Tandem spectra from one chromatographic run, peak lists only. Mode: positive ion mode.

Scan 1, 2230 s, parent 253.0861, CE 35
Product m/z  Height %
239.1285     9
238.0812     16
237.0275     4
235.0609     3
232.2842     6
230.1007     4
226.2449     9
225.2072     12
210.0520     3
207.0206     7
197.2317     11
171.1992     4
167.1739     10
165.1711     6
151.0666     100
148.9169     5
129.0621     15
95.1217      5

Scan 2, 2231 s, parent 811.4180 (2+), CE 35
Product m/z  Height %
1222.6411    6
1221.6310    7
1165.5757    9
1164.5317    15
1066.4578    4
1065.4688    7
994.4638     6
793.2659     6
788.9813     4
788.1000     20
737.5163     19
736.5641     100
727.6196     4
723.7411     4
722.6453     15
680.9944     12
680.0941     45
666.0289     13

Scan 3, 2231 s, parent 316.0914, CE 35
Product m/z  Height %
308.1369     30
307.0967     15
303.7104     14
301.1611     11
300.2276     26
298.1771     19
297.2379     96
288.1969     52
287.3378     26
285.3395     12
279.0798     37
274.8746     22
272.9101     100
269.7859     44
260.9692     98
245.3069     11
176.9204     12
151.0091     11

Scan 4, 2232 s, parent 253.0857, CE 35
Product m/z  Height %
245.1642     9
244.1318     6
239.2141     6
238.1521     12
237.0452     2
235.1943     11
225.0706     11
217.2700     4
213.1082     5
209.1723     3
197.0226     8
190.0907     3
186.0839     2
185.0302     5
152.0715     11
151.0542     100
141.1209     4
128.9855     13

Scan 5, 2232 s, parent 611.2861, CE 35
Product m/z  Height %
593.2172     6
579.2768     8
578.2577     33
450.2603     22
449.2401     100
448.1860     44
437.1628     13
436.1545     6
399.2059     20
398.2598     99
397.2635     43
369.1630     12
368.2231     6
366.2666     12
237.1629     6
236.1335     7
196.0815     6
195.0318     16

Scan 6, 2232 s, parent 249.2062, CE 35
Product m/z  Height %
231.0423     6
222.9929     3
221.0528     4
205.1115     14
174.9779     6
173.0782     100
117.0815     10
100.9927     8

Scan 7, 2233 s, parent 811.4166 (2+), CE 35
Product m/z  Height %
1222.6252    6
1221.6263    9
1165.5356    14
1164.5608    26
1065.5045    9
801.6738     11
793.6702     11
792.8573     6
789.0291     7
788.1172     30
737.0423     100
736.3414     90
728.0082     5
722.6342     20
681.1574     12
680.1020     80
666.4603     14
665.8361     10

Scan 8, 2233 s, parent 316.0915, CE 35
Product m/z  Height %
308.2511     8
301.1108     9
299.2885     10
298.3249     60
297.3466     45
295.3705     10
279.0523     9
275.0125     22
274.2764     10
273.0320     26
271.9429     10
261.0616     100
250.1181     13
248.0659     8
237.2650     6
209.2414     8
204.2039     10
151.1802     10

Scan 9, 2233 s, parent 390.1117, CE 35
Product m/z  Height %
381.0045     24
378.1291     7
375.8842     15
374.8871     19
372.1239     39
371.3463     28
348.1797     11
344.2231     19
341.3802     7
322.0455     34
307.9684     89
297.9151     100
297.0020     29
282.2303     10
281.0646     7
279.1053     9
224.1698     7
148.8843     13

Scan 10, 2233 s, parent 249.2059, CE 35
Product m/z  Height %
231.1376     6
222.9864     5
221.0403     6
208.0776     3
206.0654     4
205.0059     18
175.1584     7
173.1984     100
133.0567     2
117.1228     17
100.9308     8

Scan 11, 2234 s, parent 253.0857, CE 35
Product m/z  Height %
239.8932     2
239.1944     10
237.9635     10
235.2467     7
225.0805     6
211.8799     4
189.1525     5
185.0986     2
181.9530     5
171.0972     3
168.9381     3
152.1805     4
151.0924     100
129.1729     6
123.0031     2

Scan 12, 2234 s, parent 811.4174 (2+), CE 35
Product m/z  Height %
1222.6055    5
1221.5620    6
1165.6610    8
1164.5160    16
1066.5581    3
1065.5720    7
994.5134     3
801.7446     8
793.9912     4
793.2020     7
788.1092     15
737.5452     15
736.6268     100
722.6862     15
680.9993     11
680.0399     48
666.5112     6
665.8666     7

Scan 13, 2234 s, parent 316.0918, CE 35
Product m/z  Height %
307.6808     23
306.7016     21
300.2624     33
297.9365     19
297.1876     100
295.1761     20
292.8545     39
288.2403     50
280.0474     15
278.0641     17
274.2117     20
273.0768     37
271.9085     14
261.0481     99
258.9480     26
254.2660     19
217.1959     14
134.0701     24

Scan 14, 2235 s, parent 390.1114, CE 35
Product m/z  Height %
380.8695     35
376.0644     16
372.3518     84
371.0279     16
369.0889     17
364.9132     15
354.1477     16
349.1361     14
344.0397     65
341.9624     13
337.2047     14
335.1802     18
321.9933     59
307.9653     100
298.1058     24
279.8103     13
235.2735     15
163.9883     24

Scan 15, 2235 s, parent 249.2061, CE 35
Product m/z  Height %
230.8556     5
223.1275     2
221.0179     4
207.9220     3
206.1357     3
205.1219     14
175.0362     8
173.0274     100
117.0070     12
114.9797     40
100.9848     5

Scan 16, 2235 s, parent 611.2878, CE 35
Product m/z  Height %
579.3550     8
578.2016     35
450.2852     19
449.2508     100
448.2396     42
437.1759     15
436.2221     7
399.3458     16
398.2831     100
397.3056     47
369.2023     10
368.2610     6
366.2410     12
365.2604     7
237.2473     4
236.2331     8
196.1414     6
195.1427     15

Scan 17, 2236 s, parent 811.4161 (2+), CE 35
Product m/z  Height %
1222.5560    4
1221.4847    7
1166.5669    3
1165.5447    10
1164.5428    16
1065.5728    8
994.4288     4
801.5952     6
794.0941     3
793.2311     7
789.0080     5
788.1368     13
737.5460     14
736.5946     100
722.5803     10
680.4988     22
679.7759     23
666.0812     13

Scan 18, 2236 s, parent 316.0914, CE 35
Product m/z  Height %
306.9978     49
299.9430     17
299.2393     12
298.2855     40
297.2491     75
289.1628     29
288.2839     24
287.3393     24
279.1723     33
276.0822     13
274.1623     16
273.1750     45
261.0545     100
256.8669     14
249.9921     18
232.0605     19
160.0138     13
109.0368     23

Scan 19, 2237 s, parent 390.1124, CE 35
Product m/z  Height %
382.1092     30
376.1285     14
374.7572     15
372.2619     68
371.2862     41
369.3005     21
368.0105     11
349.0952     20
345.8643     21
344.0897     32
343.1408     16
335.0314     21
330.0432     15
322.1174     31
308.0813     100
298.0960     17
164.0792     14
137.0205     13

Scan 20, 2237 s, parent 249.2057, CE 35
Product m/z  Height %
231.0982     6
222.9520     4
220.9996     5
207.9945     3
206.1222     4
205.0700     20
175.0340     7
173.0108     100
117.1148     11
114.9562     35
101.0990     6

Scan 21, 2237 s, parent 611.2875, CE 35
Product m/z  Height %
592.2556     5
579.4059     10
578.3443     29
450.2766     20
449.2319     99
448.2532     46
437.1954     14
436.2851     7
399.1887     21
398.2068     100
397.2051     44
369.1866     9
368.2731     6
366.2314     10
365.2603     6
236.0981     6
196.1025     8
195.1138     13

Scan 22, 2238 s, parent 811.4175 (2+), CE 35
Product m/z  Height %
1222.5212    4
1221.5780    6
1165.4788    11
1164.4933    14
1066.5087    4
1065.5082    6
994.4019     4
801.7013     7
794.0655     7
793.1710     7
789.1162     5
788.1248     18
737.4913     19
736.5665     100
722.6275     13
681.0085     12
680.0778     46
666.0228     12

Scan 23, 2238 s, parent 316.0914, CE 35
Product m/z  Height %
310.9060     10
309.0739     16
306.0660     10
300.1501     29
298.2384     50
285.9808     11
279.0893     14
273.2424     63
272.1568     20
271.1888     15
261.0285     100
258.9194     10
230.9998     10
221.9605     18
177.0655     22
173.9977     28
106.1189     31
104.8535     11

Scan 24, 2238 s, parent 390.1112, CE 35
Product m/z  Height %
380.8048     17
376.1451     11
375.1007     21
372.3116     44
371.1413     28
369.7874     13
362.1122     11
354.1754     11
349.0392     9
348.1338     14
346.2564     10
344.0049     23
333.9657     19
322.0641     16
308.0604     100
298.0528     11
165.1473     10
132.8557     9

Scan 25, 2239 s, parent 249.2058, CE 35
Product m/z  Height %
231.0338     6
223.0481     3
221.0458     4
208.0592     3
206.0431     3
205.1252     15
175.0267     6
173.0660     100
117.0699     12
115.0463     32
101.1044     5

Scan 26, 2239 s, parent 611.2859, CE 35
Product m/z  Height %
592.3913     5
579.2634     9
578.3165     30
450.2021     17
449.2422     97
448.2215     41
437.1651     13
436.3093     7
399.2625     15
398.2664     100
397.2769     41
369.2333     10
368.2408     4
366.2429     11
365.2522     5
236.1566     6
196.1145     6
195.0905     13

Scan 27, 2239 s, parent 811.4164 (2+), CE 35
Product m/z  Height %
1221.5713    12
1165.4803    16
1164.5400    29
1066.4752    9
1065.4537    12
801.7440     10
794.1462     8
793.1086     11
788.9986     9
788.0975     28
737.0777     100
736.2960     99
727.7314     8
723.0654     15
722.4240     14
680.5170     50
679.8130     40
666.0057     23

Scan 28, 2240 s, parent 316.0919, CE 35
Product m/z  Height %
308.2430     35
307.1771     22
301.1686     24
300.2421     13
298.2701     46
297.2982     36
287.7010     30
278.9658     32
274.9651     15
273.9360     17
273.1598     58
272.0767     27
268.3032     14
265.0226     24
261.0993     100
255.2680     22
227.8579     13
150.9377     14

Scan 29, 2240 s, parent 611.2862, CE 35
Product m/z  Height %
593.3334     7
579.3214     9
578.2249     30
450.2325     22
449.2246     96
448.2392     43
437.1627     12
399.2344     18
398.2850     100
397.3437     50
369.2009     9
368.1086     5
366.2222     11
365.2664     8
237.1292     5
236.1794     8
196.1764     8
195.1088     17

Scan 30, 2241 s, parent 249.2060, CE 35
Product m/z  Height %
230.9581     4
221.0813     4
208.1586     5
206.0810     3
205.0873     18
175.1085     8
173.0043     100
117.0634     13
115.0807     33
101.0294     6

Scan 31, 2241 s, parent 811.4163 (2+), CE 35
Product m/z  Height %
1222.6389    4
1221.5138    8
1165.5416    9
1164.5575    17
1066.5800    4
1065.4426    6
801.8094     6
793.6813     11
788.8837     4
788.1452     16
737.4874     22
736.6041     100
727.6530     5
723.4545     4
722.6039     10
680.4737     29
679.8475     27
666.1375     11

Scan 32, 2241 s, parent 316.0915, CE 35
Product m/z  Height %
306.1727     30
300.3677     9
294.1021     9
279.1238     27
274.1625     12
273.0458     44
272.2067     9
263.2632     12
261.0260     100
259.1513     13
258.1528     7
255.2635     31
252.2735     10
246.1586     9
239.8965     9
220.0751     8
191.2182     7
175.1329     8

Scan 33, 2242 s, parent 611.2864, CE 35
Product m/z  Height %
593.1421     5
579.3385     8
578.2881     32
450.2180     24
449.2491     93
448.2685     44
437.1188     13
436.1556     7
399.3178     20
398.3032     100
397.3464     45
369.2430     10
368.2454     7
366.2197     14
365.3090     7
236.1183     6
196.1574     7
195.0782     16

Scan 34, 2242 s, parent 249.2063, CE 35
Product m/z  Height %
231.2100     5
223.0219     2
221.0976     4
207.9839     3
206.0991     3
205.0401     17
175.0239     6
173.0260     100
100.9872     4

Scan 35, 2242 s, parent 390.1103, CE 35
Product m/z  Height %
381.7108     27
375.1854     13
372.2974     53
361.2094     11
359.7517     10
349.1323     40
346.1314     20
344.2530     41
343.3198     33
322.0634     38
317.9100     11
313.2357     9
308.1151     100
298.0130     35
239.2357     10
232.9086     10
207.1525     10
165.1913     12

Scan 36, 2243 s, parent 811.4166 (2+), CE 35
Product m/z  Height %
1222.5657    9
1221.5791    10
1166.4926    7
1165.4487    19
1164.5024    27
1066.4854    7
1065.4701    14
994.4308     7
801.6191     9
793.4227     15
788.9292     9
788.1354     32
737.0132     100
736.3093     95
722.5986     19
681.0341     15
680.0849     96
666.1052     19

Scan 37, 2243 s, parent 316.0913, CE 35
Product m/z  Height %
308.1592     19
306.6678     40
300.2785     19
298.3088     44
288.0098     13
287.1268     32
284.2610     34
279.0882     21
273.1138     37
271.9428     13
261.0829     100
255.2855     41
250.0895     50
246.2660     14
222.2061     11
173.0313     17
160.1974     13
120.1630     13

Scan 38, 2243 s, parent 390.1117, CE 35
Product m/z  Height %
380.6534     20
375.1924     11
372.2371     49
371.3763     35
370.1405     14
368.7649     14
359.8389     13
358.3620     15
348.8569     11
344.1233     35
322.0882     37
308.0130     100
297.8554     19
277.2967     12
251.1281     13
165.1512     14
164.0018     17
159.9857     16

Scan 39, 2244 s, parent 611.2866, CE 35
Product m/z  Height %
593.3849     5
579.3784     10
578.2802     36
450.2910     24
449.2180     100
448.2195     43
437.1818     16
436.2302     7
399.2590     19
398.2869     96
397.2646     43
369.2251     12
368.1835     6
366.2578     12
365.2502     6
236.2714     7
196.2062     8
195.1232     15

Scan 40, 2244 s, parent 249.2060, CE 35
Product m/z  Height %
234.1296     2
230.9971     6
225.8562     2
223.0105     7
222.0396     2
221.1323     12
208.0502     6
206.0640     11
205.0141     40
193.1846     2
175.0690     8
173.0667     100
117.1046     16

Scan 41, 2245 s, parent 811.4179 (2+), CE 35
Product m/z  Height %
1222.5636    5
1221.5927    6
1166.5542    4
1165.5553    11
1164.5294    17
1065.4991    7
994.4799     3
801.6352     5
793.5332     8
788.1440     19
737.5312     19
736.5712     100
727.8427     4
722.6559     8
681.0134     9
680.0762     53
666.6436     9
665.7962     7

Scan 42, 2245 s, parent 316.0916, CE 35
Product m/z  Height %
307.8860     7
300.0036     16
298.2116     43
297.2702     61
295.2529     9
287.9713     20
286.1905     9
280.7738     7
279.7365     9
278.9843     17
274.9523     14
272.7019     23
262.2694     7
261.0408     100
255.1754     18
249.7794     15
245.2415     13
151.1683     9

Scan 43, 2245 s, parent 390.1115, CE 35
Product m/z  Height %
375.9901     18
374.9785     21
372.3381     61
371.3230     47
364.1287     7
354.1925     10
346.3810     9
344.1875     31
343.1204     12
337.1516     7
327.2747     10
321.8323     13
318.3190     14
308.0036     100
302.2027     7
297.9822     29
164.9174     10
149.0528     7

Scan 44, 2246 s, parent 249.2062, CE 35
Product m/z  Height %
230.9094     4
223.0588     5
221.0773     8
208.1473     3
206.0716     4
205.1109     22
175.0021     7
173.0378     100
117.0739     11
114.9715     32
101.0500     7

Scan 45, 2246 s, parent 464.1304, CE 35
Product m/z  Height %
448.8668     19
446.2123     51
445.5469     51
428.3249     10
422.9243     100
420.4376     21
418.2251     15
417.4930     14
408.1926     14
351.3806     9
213.2647     10
211.0607     16
210.1591     16
209.0572     59
196.2145     19
195.1351     81
193.0303     12
191.2205     10

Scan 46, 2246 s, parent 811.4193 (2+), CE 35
Product m/z  Height %
1222.5376    4
1221.5125    6
1165.5907    12
1164.5588    15
1066.4429    4
1065.4861    6
994.4783     4
802.2113     6
793.1520     7
788.5458     13
787.8018     10
737.4704     22
736.5934     100
723.0662     8
722.3911     7
681.0853     9
680.1047     50
666.0024     10

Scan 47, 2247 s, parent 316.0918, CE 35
Product m/z  Height %
308.1574     29
307.2042     16
301.1487     12
299.7550     13
298.2755     37
297.3633     90
295.9770     15
288.2160     58
281.1685     34
278.9065     11
275.0234     13
273.2686     96
272.0033     19
269.3320     10
260.9223     100
258.9836     14
177.1084     15
132.8757     21

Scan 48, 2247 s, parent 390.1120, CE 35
Product m/z  Height %
381.7185     11
375.1196     17
372.2440     77
371.1861     49
367.0458     10
361.9690     15
361.0204     12
359.4048     15
347.2054     8
344.2794     11
343.2186     17
322.1786     17
317.8377     13
308.0752     100
298.3004     10
291.9233     10
260.1322     8
165.0005     12

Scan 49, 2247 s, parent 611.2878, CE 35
Product m/z  Height %
593.2466     5
579.2558     8
578.2515     31
450.2328     18
449.2543     100
448.2404     37
437.2380     14
436.2275     7
399.2155     15
398.2945     95
397.2490     41
369.1786     10
368.2534     6
366.2505     11
365.2614     4
236.2447     6
196.1743     7
195.1201     13

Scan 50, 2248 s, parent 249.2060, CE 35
Product m/z  Height %
231.0710     9
222.8723     5
220.9060     9
208.0749     4
206.1302     7
205.0405     32
175.0958     8
173.0759     100
117.0940     14
115.0258     34
101.0158     6

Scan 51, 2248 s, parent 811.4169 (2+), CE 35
Product m/z  Height %
1222.5513    4
1221.6215    6
1165.5833    9
1164.5707    17
1066.6375    4
1065.5398    7
801.7615     8
793.6210     6
789.0497     5
788.0870     18
737.3551     13
736.6352     100
727.6846     5
722.7318     14
680.5167     28
679.7892     26
666.9271     4
666.0340     10

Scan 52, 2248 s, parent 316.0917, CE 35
Product m/z  Height %
306.7098     16
301.1577     14
300.1720     40
298.1919     81
297.3435     58
295.1873     14
294.0287     33
292.8109     25
288.0782     23
286.1176     48
279.1734     53
274.3074     16
273.2400     51
265.1614     16
263.1539     16
261.9371     17
261.0039     100
255.1611     23

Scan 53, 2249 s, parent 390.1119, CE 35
Product m/z  Height %
386.7228     8
382.0810     9
381.1666     15
380.0016     7
375.9773     13
374.8050     10
372.2585     49
371.3090     32
367.1916     7
361.8916     11
353.7648     11
349.0101     14
348.2711     13
344.0018     19
335.0593     15
321.8248     13
308.0545     100
297.7133     7

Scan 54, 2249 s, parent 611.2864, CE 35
Product m/z  Height %
593.2315     6
579.3470     11
578.2356     28
450.2589     26
449.2110     91
448.2216     35
437.1309     13
436.1732     10
399.2787     24
398.2275     100
397.2083     41
369.2852     8
368.2150     7
366.2153     11
365.2415     7
236.2327     6
196.1115     7
195.0834     12

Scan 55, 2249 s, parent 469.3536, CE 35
Product m/z  Height %
454.8431     8
453.8935     68
453.0025     100
451.8954     15
450.8882     37
441.9017     5
440.2610     11
437.2261     11
428.0418     40
426.0723     57
424.9230     81
423.1966     19
375.0439     5
355.1945     26
354.0425     6
353.1300     9
247.0713     8
215.9229     7

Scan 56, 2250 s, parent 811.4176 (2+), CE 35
Product m/z  Height %
1221.5565    8
1165.6138    11
1164.4967    17
1066.5115    4
1065.4463    7
994.3879     5
801.8109     8
793.8212     8
792.8983     5
789.0406     6
788.1193     18
737.5423     22
736.5705     100
727.9957     5
722.6167     14
681.0236     11
680.0859     47
666.0562     13

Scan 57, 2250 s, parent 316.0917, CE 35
Product m/z  Height %
307.2990     43
302.2737     30
300.2728     18
297.2064     49
294.1993     13
292.9033     9
287.7311     16
285.9143     14
283.2943     7
278.9103     22
274.9380     10
273.1921     40
271.7523     10
270.2581     12
261.0612     100
255.2178     18
177.1502     22
132.9622     12

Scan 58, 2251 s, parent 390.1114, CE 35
Product m/z  Height %
381.7366     13
380.9022     13
374.6930     39
372.3043     100
371.0638     25
363.9361     9
362.7471     15
358.2804     30
350.9095     8
345.9444     17
344.2750     15
336.1507     12
327.7446     8
322.0509     12
307.9541     71
298.0324     20
278.3019     21
164.2083     15

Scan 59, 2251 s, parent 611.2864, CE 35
Product m/z  Height %
592.4451     5
579.3203     7
578.2675     30
450.2504     21
449.1933     91
448.2208     44
437.1605     13
436.2601     5
399.2814     18
398.2670     100
397.2154     43
369.3019     11
368.1943     6
366.2269     12
365.2310     6
236.2208     7
196.1765     6
195.1191     15

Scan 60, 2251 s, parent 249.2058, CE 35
Product m/z  Height %
230.9128     6
223.0904     4
220.9519     4
207.9228     4
206.0273     2
205.0030     21
174.9739     6
173.0731     100
117.0705     11
115.1166     28
101.1151     6

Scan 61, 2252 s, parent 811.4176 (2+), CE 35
Product m/z  Height %
1222.5452    5
1221.5697    8
1166.7426    3
1165.5516    10
1164.5508    16
1066.4709    4
1065.4989    8
994.4979     4
801.8072     5
793.2337     8
789.0375     4
788.1453     16
737.4708     21
736.5980     100
722.5904     14
680.9678     13
680.0652     50
666.0777     14

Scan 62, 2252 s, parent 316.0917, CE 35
Product m/z  Height %
308.1498     9
307.2582     6
300.1864     12
298.2210     56
297.1882     51
293.1089     14
288.0064     15
287.3206     9
279.1651     24
277.0608     9
275.3409     15
274.3204     15
273.0623     35
272.1460     13
265.1062     6
260.9948     100
213.2216     6
158.0895     5

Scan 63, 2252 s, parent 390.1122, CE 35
Product m/z  Height %
383.0789     8
375.9331     14
375.0343     26
372.3095     51
371.6860     52
370.1450     10
366.7613     10
362.1803     9
354.9731     11
353.2405     11
349.1599     9
346.1185     12
344.1339     25
333.0135     15
322.2480     18
307.9857     100
296.7647     8
164.0940     13

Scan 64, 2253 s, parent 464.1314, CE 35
Product m/z  Height %
455.0428     13
446.1754     100
445.2398     62
443.2697     13
422.8144     85
421.8056     22
418.0968     35
406.8025     15
378.0403     14
371.9110     42
297.8887     16
281.0786     14
211.0114     15
208.9461     69
207.0150     15
195.0901     83
194.0913     30
193.0895     22

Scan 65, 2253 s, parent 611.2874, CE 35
Product m/z  Height %
593.2380     5
579.2596     14
578.2274     27
450.2776     26
449.2460     100
448.2759     40
437.1790     15
436.2243     7
399.2163     26
398.2265     99
397.2552     41
369.2618     12
368.2711     6
366.2105     11
365.2709     8
236.1279     7
196.0559     9
195.1656     12

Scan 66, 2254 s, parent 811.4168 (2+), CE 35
Product m/z  Height %
1222.5919    4
1221.6639    6
1165.5227    9
1164.5817    18
1066.6453    4
1065.4911    7
994.4843     4
801.6931     6
793.1779     8
788.5627     11
787.8980     11
737.5582     12
736.5919     100
722.6490     12
680.8939     6
680.0782     48
666.5995     8
665.8582     8

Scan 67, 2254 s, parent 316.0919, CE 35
Product m/z  Height %
308.2120     18
304.0968     32
301.9613     11
300.3286     22
298.9282     11
298.0409     61
297.3454     43
294.0976     11
289.8592     8
288.1563     9
279.2304     23
272.9478     18
272.1047     8
261.1204     100
255.2617     11
216.1216     12
178.1411     9
177.0584     9

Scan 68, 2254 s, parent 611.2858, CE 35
Product m/z  Height %
593.2487     4
579.2268     8
578.2594     34
450.2202     15
449.1863     96
448.1918     43
437.1887     11
436.2894     7
399.2824     14
398.2554     100
397.2106     42
369.1639     9
368.1732     6
366.2391     10
365.3230     7
236.1552     6
196.0970     5
195.0960     15

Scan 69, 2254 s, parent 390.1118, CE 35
Product m/z  Height %
375.9686     11
374.9973     13
372.3021     43
371.3855     30
369.3272     7
363.9983     5
358.4063     6
354.1138     6
349.1168     12
347.9680     6
344.1483     6
321.8500     24
307.9982     100
296.8104     8
246.1666     5
193.9476     5
165.1999     5
135.0649     5

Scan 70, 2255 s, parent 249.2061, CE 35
Product m/z  Height %
230.9053     8
223.0095     4
222.0913     2
221.0205     7
208.1472     5
206.0951     6
204.9913     27
175.1159     7
172.9731     100
117.0953     13
115.0581     33
101.0199     6
86.0909      3

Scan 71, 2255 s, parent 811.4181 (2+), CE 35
Product m/z  Height %
1222.5765    4
1221.6622    7
1165.5144    10
1164.5540    16
1066.5398    4
1065.5104    7
994.5198     5
801.6588     6
793.6360     9
789.0472     6
788.1423     18
737.5892     14
736.5886     100
728.1568     5
722.7350     13
680.5695     26
679.8491     29
666.0713     12

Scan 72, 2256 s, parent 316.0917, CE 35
Product m/z  Height %
301.3423     15
298.2875     44
297.2469     36
295.7112     9
288.1974     33
286.0986     8
284.2941     4
273.0014     51
271.1424     5
265.1711     6
260.7883     100
257.2920     9
256.0638     8
223.1039     10
176.2100     10
175.1318     5
133.0272     11
106.1240     4

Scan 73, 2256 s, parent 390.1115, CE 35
Product m/z  Height %
383.2767     10
381.1154     9
378.1095     10
374.9711     17
372.2303     49
370.9893     22
361.9419     22
347.1867     11
344.2214     15
343.2212     13
334.0803     9
332.2455     11
321.7860     11
307.9142     100
298.0074     8
274.1718     9
165.0546     11
163.8118     13

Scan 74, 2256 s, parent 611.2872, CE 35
Product m/z  Height %
593.3729     5
579.3003     12
578.2096     28
450.3337     24
449.2469     100
448.2520     43
437.2160     12
436.1039     8
399.3436     24
398.2406     88
397.2251     41
369.2821     8
368.2310     7
366.2793     12
365.2902     5
236.2017     5
196.1360     5
195.1176     14

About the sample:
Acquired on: LTQ-FT (Thermo Fisher Scientific)
Sample: a blank or control run
Study: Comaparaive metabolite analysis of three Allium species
